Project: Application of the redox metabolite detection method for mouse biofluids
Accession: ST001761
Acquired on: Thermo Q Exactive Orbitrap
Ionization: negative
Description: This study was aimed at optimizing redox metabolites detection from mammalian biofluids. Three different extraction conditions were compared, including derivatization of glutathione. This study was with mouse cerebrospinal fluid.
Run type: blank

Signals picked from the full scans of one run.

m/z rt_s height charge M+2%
222.915 204 2.2e4 - -
241.056 204 1.8e4 - -
194.940 204 1.8e4 - -
141.056 204 1.7e4 - -
251.165 204 1.4e4 - -
421.226 204 1.3e4 - -
179.071 204 1.2e4 - -
85.004 206 1.6e4 - -
170.082 206 1.6e4 - -
168.050 206 1.3e4 - -
464.991 207 1.5e4 - -
78.967 207 1.4e4 - -
213.150 209 2.4e4 - -
186.115 209 1.8e4 - -
242.176 209 1.3e4 - -
297.280 210 2.4e4 - -
173.046 210 2.1e4 - -
221.155 210 1.9e4 - -
191.129 210 1.9e4 - -
123.009 210 1.6e4 - -
227.165 210 1.4e4 - -
183.066 210 1.3e4 - -
295.138 210 1.3e4 - -
460.848 210 1.2e4 - -
295.207 211 1.7e4 - -
152.043 212 2.1e4 - -
299.914 212 1.4e4 - -
169.135 212 1.3e4 - -
135.082 212 1.2e4 - -
236.174 213 2.0e4 - -
139.040 213 1.5e4 - -
524.829 213 1.4e4 - -
125.036 213 1.3e4 - -
292.192 213 1.3e4 - -
166.066 215 2.4e4 - -
307.264 215 2.0e4 - -
120.045 215 1.5e4 - -
138.056 215 1.4e4 - -
126.020 215 1.3e4 - -
130.993 215 1.3e4 - -
168.999 216 2.0e4 - -
80.012 216 1.7e4 - -
197.958 216 1.7e4 - -
102.064 216 1.7e4 - -
85.004 216 1.3e4 - -
88.049 216 1.2e4 - -
89.061 218 1.8e4 - -
143.035 218 1.7e4 - -
151.051 218 1.2e4 - -
336.899 218 1.2e4 - -
240.059 219 1.6e4 - -
206.163 219 1.4e4 - -
181.087 219 1.1e4 - -
194.940 219 1.1e4 - -
153.992 221 1.7e4 - -
305.249 221 1.5e4 - -
125.024 221 1.5e4 - -
242.176 221 1.3e4 - -
167.071 221 1.2e4 - -
94.977 222 2.7e4 - -
116.934 222 2.3e4 - -
108.022 222 1.7e4 - -
251.096 222 1.6e4 - -
167.108 222 1.3e4 - -
235.134 222 1.3e4 - -
431.030 222 1.3e4 - -
257.981 223 2.7e4 - -
224.028 224 1.9e4 - -
116.072 224 1.6e4 - -
162.982 224 1.6e4 - -
96.970 225 2.0e4 - -
183.139 225 1.6e4 - -
134.973 225 1.5e4 - -
267.160 225 1.5e4 - -
166.044 227 2.0e4 - -
197.118 227 1.5e4 - -
251.201 227 1.4e4 - -
130.051 227 1.4e4 - -
241.181 227 1.2e4 - -
80.012 227 1.2e4 - -
186.115 227 1.2e4 - -
268.924 227 1.2e4 - -
213.015 228 2.3e4 - -
170.082 228 2.2e4 - -
285.271 228 1.8e4 - -
169.135 228 1.7e4 - -
221.155 228 1.5e4 - -
240.205 228 1.2e4 - -
181.087 228 1.2e4 - -
112.040 230 2.1e4 - -
123.009 230 1.7e4 - -
201.077 230 1.5e4 - -
321.174 230 1.3e4 - -
166.958 230 1.2e4 - -
126.092 231 2.1e4 - -
121.041 231 1.7e4 - -
192.103 231 1.6e4 - -
291.160 231 1.3e4 - -
113.097 233 2.1e4 - -
152.044 233 2.1e4 - -
